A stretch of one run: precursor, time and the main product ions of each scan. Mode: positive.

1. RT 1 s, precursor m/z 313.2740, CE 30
57.071:843 71.086:569 74.996:397 85.102:659 91.056:563 91.064:449 95.086:474 313.273:999

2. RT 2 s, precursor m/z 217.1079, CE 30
54.077:76 92.101:131 92.106:144 111.045:361 155.070:596 173.081:457 205.091:98 217.106:999

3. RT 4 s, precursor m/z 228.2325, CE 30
65.896:99 66.920:112 92.104:146 106.957:109 228.232:999

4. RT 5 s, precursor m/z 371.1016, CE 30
73.048:804 91.058:573 129.055:999 136.147:442 166.200:487 199.038:468 223.956:549 285.010:727 338.873:558 344.161:500

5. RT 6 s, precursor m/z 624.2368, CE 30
50.996:507 54.906:600 92.102:999 149.887:658 158.126:708 239.096:705 290.120:619 354.748:674 577.392:662

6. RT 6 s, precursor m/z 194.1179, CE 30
53.945:74 87.906:112 92.103:97 93.036:102 135.044:166 194.117:999

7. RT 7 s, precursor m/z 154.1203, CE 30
58.066:233 59.065:143 59.074:333 92.103:314 111.066:260 154.123:999

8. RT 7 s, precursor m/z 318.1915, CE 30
101.053:782 109.081:882 174.913:960 183.026:999 213.876:811

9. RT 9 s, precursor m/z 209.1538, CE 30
121.102:37 135.081:158 149.024:999 209.154:56

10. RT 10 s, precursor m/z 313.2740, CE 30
52.039:525 71.086:999 174.133:584 307.384:579 313.273:761

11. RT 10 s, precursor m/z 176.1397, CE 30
59.939:293 98.976:480 118.086:999 122.122:368

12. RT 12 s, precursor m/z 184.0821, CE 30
82.946:49 86.097:57 124.938:342 125.000:35 142.948:999

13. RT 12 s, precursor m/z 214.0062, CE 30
62.983:17 92.102:18 195.995:14 208.981:10 214.006:999

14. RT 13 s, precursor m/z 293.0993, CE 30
76.001:10 92.102:24 124.146:14 168.036:13 183.829:11 293.100:999

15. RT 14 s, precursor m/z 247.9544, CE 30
63.946:25 80.949:45 82.946:999 104.993:332 105.996:310 164.930:41

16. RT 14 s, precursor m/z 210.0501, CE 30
92.103:80 106.087:83 146.019:124 210.050:999

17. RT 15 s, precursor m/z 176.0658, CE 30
92.105:100 134.019:115 158.030:31 176.066:999

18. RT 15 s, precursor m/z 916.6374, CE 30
74.975:373 80.949:694 92.104:598 96.066:430 96.922:999 98.920:605 104.993:563 206.772:485 222.906:475 244.954:883 366.866:385

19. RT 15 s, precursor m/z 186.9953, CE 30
104.993:999

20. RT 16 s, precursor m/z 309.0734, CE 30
62.983:999 92.104:421 144.928:737 144.985:391 191.040:187 227.051:309 285.009:171 309.073:592

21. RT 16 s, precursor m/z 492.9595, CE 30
80.949:82 82.946:450 96.922:69 104.993:999 128.954:46 164.948:65 186.912:209 186.996:658 204.922:42 246.867:64 246.951:360 268.915:395 268.999:204 350.918:52

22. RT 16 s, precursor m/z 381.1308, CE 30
381.131:999 381.211:5 381.232:6

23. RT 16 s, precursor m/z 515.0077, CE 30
104.993:913 186.912:23 186.995:999 268.916:57 268.999:392

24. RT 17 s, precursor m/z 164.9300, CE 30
62.983:272 82.946:38 92.103:6 104.993:15 164.930:999

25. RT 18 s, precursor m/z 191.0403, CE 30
62.983:40 120.003:51 149.023:895 173.030:123 191.041:999

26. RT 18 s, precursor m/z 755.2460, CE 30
397.105:999

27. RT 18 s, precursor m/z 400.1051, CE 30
80.940:55 164.930:99 245.788:63 367.072:58 378.053:61 382.136:136 400.108:999

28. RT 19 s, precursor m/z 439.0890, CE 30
80.949:36 92.103:22 96.922:23 98.920:32 180.904:20 186.912:23 260.845:26 262.841:25 304.835:32 322.844:25 381.131:999

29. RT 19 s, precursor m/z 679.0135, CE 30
104.993:486 128.954:63 186.912:28 186.996:916 268.915:218 268.999:999 292.959:28 350.918:150

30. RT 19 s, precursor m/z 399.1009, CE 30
92.103:109 164.930:168 205.758:73 212.850:78 243.920:87 244.870:112 276.830:87 381.130:214 399.106:999

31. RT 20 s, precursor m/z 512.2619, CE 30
58.952:21 92.101:51 92.106:31 154.120:60 164.931:51 302.829:28 310.981:29 328.081:28 381.083:60 381.131:999

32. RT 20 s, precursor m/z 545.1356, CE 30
79.059:54 92.101:137 92.106:123 104.993:142 109.919:55 125.964:63 381.131:999 403.111:253 527.929:75

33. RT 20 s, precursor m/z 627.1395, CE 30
80.906:150 92.102:190 104.993:956 177.061:168 186.996:419 239.096:172 381.134:221 403.113:999

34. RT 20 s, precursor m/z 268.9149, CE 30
104.993:999 186.912:49 186.996:62

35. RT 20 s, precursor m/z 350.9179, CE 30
104.993:999 128.954:35 186.912:363 186.995:458 204.923:89 268.915:101 268.998:23

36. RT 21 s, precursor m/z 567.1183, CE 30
60.005:54 104.993:157 122.027:63 131.008:268 207.039:78 237.048:67 238.162:61 403.113:999

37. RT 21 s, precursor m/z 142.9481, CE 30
82.946:94 83.050:21 102.128:43 124.938:999 128.063:36 142.948:576

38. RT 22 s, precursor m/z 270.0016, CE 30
104.993:999 105.996:522 186.996:35 187.999:63

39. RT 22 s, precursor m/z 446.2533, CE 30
88.113:999

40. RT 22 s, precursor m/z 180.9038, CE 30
62.983:138 80.948:31 81.034:21 98.920:27 98.976:144 116.986:50 121.102:30 123.081:65 140.104:108 149.023:47 166.133:22 180.904:999

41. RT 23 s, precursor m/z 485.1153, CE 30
71.085:87 81.940:76 92.101:292 104.993:150 131.008:349 207.040:144 293.163:104 297.863:90 387.114:84 403.111:999

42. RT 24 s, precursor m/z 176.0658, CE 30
50.511:252 59.090:279 67.712:261 68.475:290 70.516:238 76.268:291 78.115:280 80.148:267 92.103:413 128.517:324 176.066:999

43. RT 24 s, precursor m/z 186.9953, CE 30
104.993:999

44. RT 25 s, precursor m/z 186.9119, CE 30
104.993:999 186.912:25

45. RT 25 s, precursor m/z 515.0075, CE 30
104.993:866 128.953:33 186.912:40 186.995:999 268.916:86 268.998:388 350.917:22

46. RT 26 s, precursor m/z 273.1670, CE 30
71.071:106 92.101:362 102.019:123 125.891:111 247.742:109 273.167:999

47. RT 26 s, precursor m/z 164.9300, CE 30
62.983:252 82.946:11 92.102:8 104.993:19 119.019:10 142.035:18 164.930:999

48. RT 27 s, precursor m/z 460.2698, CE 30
59.061:473 60.076:276 92.103:310 102.128:999

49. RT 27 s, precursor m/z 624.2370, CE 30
50.077:778 92.105:999 114.977:773 225.045:915 239.097:801 395.236:746 451.742:826 557.547:836

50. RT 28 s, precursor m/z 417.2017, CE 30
59.061:999

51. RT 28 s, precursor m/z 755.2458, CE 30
82.090:129 92.101:231 106.034:165 274.064:130 280.907:130 375.784:134 397.106:999

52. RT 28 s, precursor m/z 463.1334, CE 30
92.101:96 92.106:100 163.078:66 186.117:61 381.131:999

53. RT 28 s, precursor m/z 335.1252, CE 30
54.898:382 60.002:347 77.989:382 89.883:438 123.056:999 307.970:563

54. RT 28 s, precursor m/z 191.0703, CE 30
149.023:999

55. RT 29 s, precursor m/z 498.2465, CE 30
63.910:135 142.094:194 275.157:173 381.131:999 429.188:159

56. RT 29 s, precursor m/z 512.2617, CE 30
57.588:322 59.357:353 71.434:308 78.314:388 84.443:381 87.496:354 92.104:421 103.417:339 168.200:426 248.517:414 381.130:999

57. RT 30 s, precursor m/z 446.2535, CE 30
54.240:23 54.655:23 74.330:22 76.853:24 88.113:999 126.713:23 138.348:23 431.713:28

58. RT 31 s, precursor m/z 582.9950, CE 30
51.966:237 78.112:293 97.053:359 104.993:676 142.817:326 186.995:999 269.885:380 338.261:330 388.826:343 393.839:324 400.313:323 414.987:360

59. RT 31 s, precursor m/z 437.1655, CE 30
59.061:999 63.943:319 63.947:253 175.066:325

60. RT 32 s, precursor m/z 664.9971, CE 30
71.019:661 321.307:823 327.908:782 354.136:986 362.652:999 592.359:949

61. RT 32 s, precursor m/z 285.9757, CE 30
55.055:596 63.035:473 92.104:999 265.258:724

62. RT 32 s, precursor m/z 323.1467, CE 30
68.054:693 73.994:790 92.104:999 257.776:961 277.710:775

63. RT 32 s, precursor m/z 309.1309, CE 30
60.002:433 62.983:764 63.090:420 92.105:671 144.927:999

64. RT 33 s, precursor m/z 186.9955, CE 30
98.985:25 104.993:999 145.098:42

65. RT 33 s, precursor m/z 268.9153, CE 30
104.993:999 186.912:44 186.996:57

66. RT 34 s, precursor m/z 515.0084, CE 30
81.870:87 104.993:896 165.148:92 177.219:109 186.996:999 268.914:124 268.998:432 350.334:97 473.400:116

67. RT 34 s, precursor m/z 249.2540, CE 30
103.961:69 105.034:200 118.123:223 132.139:999

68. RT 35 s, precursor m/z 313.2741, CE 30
51.977:365 57.071:708 62.983:616 69.071:478 83.086:406 91.055:988 92.101:999 95.086:723 129.022:511 142.077:546 196.107:454 224.961:514 313.272:766

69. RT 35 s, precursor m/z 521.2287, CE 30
59.061:999 92.101:481 173.786:238 281.721:230 356.086:252 357.256:246 360.429:275 407.928:225

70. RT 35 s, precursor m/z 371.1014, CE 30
113.973:645 129.055:999 173.944:759 321.104:745

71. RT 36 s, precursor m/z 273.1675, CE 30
53.038:115 82.970:118 92.105:145 188.870:126 273.167:999

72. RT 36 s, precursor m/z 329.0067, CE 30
92.103:295 98.985:689 101.052:285 104.993:999 186.912:900

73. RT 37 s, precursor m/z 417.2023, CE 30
59.061:999

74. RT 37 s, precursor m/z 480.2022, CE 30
91.055:999 92.104:339 105.034:546 187.115:344 235.107:341 238.233:333 301.272:404

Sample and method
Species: Homo sapiens
Mass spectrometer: Thermo Q Exactive Orbitrap
Strain: A375
Method: positive ion mode, C18 reversed phase
Material: melanoma cells
Extract: methanol
Run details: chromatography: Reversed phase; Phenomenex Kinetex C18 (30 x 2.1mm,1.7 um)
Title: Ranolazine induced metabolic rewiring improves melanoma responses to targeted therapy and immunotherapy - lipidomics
